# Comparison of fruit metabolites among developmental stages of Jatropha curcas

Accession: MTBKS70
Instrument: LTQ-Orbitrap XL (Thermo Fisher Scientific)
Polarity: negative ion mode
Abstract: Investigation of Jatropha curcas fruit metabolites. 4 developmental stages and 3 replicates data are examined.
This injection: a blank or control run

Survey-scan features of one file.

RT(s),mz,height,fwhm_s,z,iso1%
3105,852.605,2.8e4,20,-,-
3107,520.254,6.4e4,47,-,-
3107,927.286,6.0e4,57,-,-
3107,466.301,5.4e4,68,-,-
3107,1135.655,4.9e4,13,-,-
3107,797.571,4.5e4,41,-,-
3107,725.546,4.5e4,29,-,-
3107,555.312,3.6e4,50,-,-
3107,479.321,3.5e4,16,-,-
3107,799.534,3.4e4,45,-,-
3107,793.513,3.2e4,48,-,-
3107,552.239,3.2e4,9,-,-
3107,1146.635,3.1e4,16,-,-
3107,822.489,3.0e4,14,-,-
3109,577.151,5.3e4,16,-,-
3109,577.176,4.4e4,13,-,-
3111,690.588,3.2e4,22,-,-
3113,112.986,3.8e4,25,-,-
3114,577.371,6.6e4,20,-,-
3114,698.296,6.1e4,27,-,-
3114,1010.778,5.2e4,73,-,-
3118,481.283,4.8e4,101,-,-
3118,1360.173,4.2e4,41,-,-
3118,657.279,4.0e4,50,-,-
3118,577.289,3.9e4,21,-,-
3118,577.486,3.7e4,14,-,-
3118,648.342,3.5e4,22,-,-
3118,782.425,3.4e4,22,-,-
3120,116.928,7.1e4,52,-,-
3120,572.064,4.7e4,27,-,-
3120,840.576,4.4e4,56,-,-
3120,680.402,3.5e4,20,-,-
3121,486.285,5.0e4,99,-,-
3121,1200.689,4.5e4,13,-,-
3121,741.300,3.7e4,25,-,-
3123,728.272,5.8e4,67,-,-
3123,569.364,3.8e4,16,-,-
3123,197.903,3.8e4,63,-,-
3123,244.145,3.7e4,25,-,-
3125,577.466,5.7e4,16,-,-
3125,440.280,5.6e4,40,-,-
3125,705.245,5.5e4,47,-,-
3125,682.337,5.4e4,25,-,-
3125,323.189,4.1e4,16,-,-
3125,1217.698,3.6e4,61,-,-
3125,756.399,3.4e4,14,-,-
3125,1093.743,3.1e4,16,-,-
3125,366.112,3.0e4,11,-,-
3127,665.447,6.7e4,16,-,-
3127,642.558,5.3e4,38,-,-
3127,790.612,4.3e4,23,-,-
3127,1284.152,3.7e4,23,-,-
3127,1086.823,3.4e4,18,-,-
3127,439.934,3.1e4,11,-,-
3127,853.606,2.9e4,27,-,-
3129,966.431,4.8e4,18,-,-
3129,905.413,4.7e4,32,-,-
3129,592.282,4.2e4,20,-,-
3129,831.334,4.2e4,20,-,-
3129,1070.662,3.9e4,32,-,-
3129,585.347,3.9e4,100,-,-
3129,1019.714,3.7e4,45,-,-
3130,550.260,7.0e4,40,-,-
3130,863.556,6.1e4,22,-,-
3130,407.251,5.6e4,47,-,-
3130,941.837,5.0e4,66,-,-
3130,1451.795,4.5e4,18,-,-
3130,1087.824,4.2e4,27,-,-
3130,587.255,3.6e4,36,-,-
3130,367.216,3.3e4,14,-,-
3130,1177.775,3.2e4,25,-,-
3130,540.320,3.0e4,13,-,-
3132,760.378,5.6e4,22,-,-
3132,220.966,4.7e4,32,-,-
3132,1113.819,4.2e4,36,-,-
3132,1285.153,3.9e4,56,-,-
3132,1221.819,3.6e4,13,-,-
3132,1398.954,3.0e4,16,-,-
3134,701.538,6.1e4,99,-,-
3134,577.302,5.1e4,29,-,-
3134,717.598,4.4e4,18,-,-
3134,577.383,3.3e4,9,-,-
3134,448.027,3.0e4,32,-,-
3136,514.305,5.6e4,48,-,-
3136,577.407,4.9e4,22,-,-
3136,716.576,4.1e4,11,-,-
3136,939.821,3.9e4,16,-,-
3136,942.841,3.9e4,25,-,-
3136,642.574,3.4e4,25,-,-
3136,825.521,3.1e4,29,-,-
3138,297.243,6.1e4,25,-,-
3138,593.275,5.6e4,128,-,-
3138,705.515,5.1e4,22,-,-
3138,198.954,3.9e4,50,-,-
3139,577.362,5.0e4,27,-,-
3139,498.346,4.8e4,108,-,-
3139,807.474,4.2e4,32,-,-
3139,445.250,3.9e4,23,-,-
3139,762.311,3.8e4,25,-,-
3139,441.931,2.9e4,16,-,-
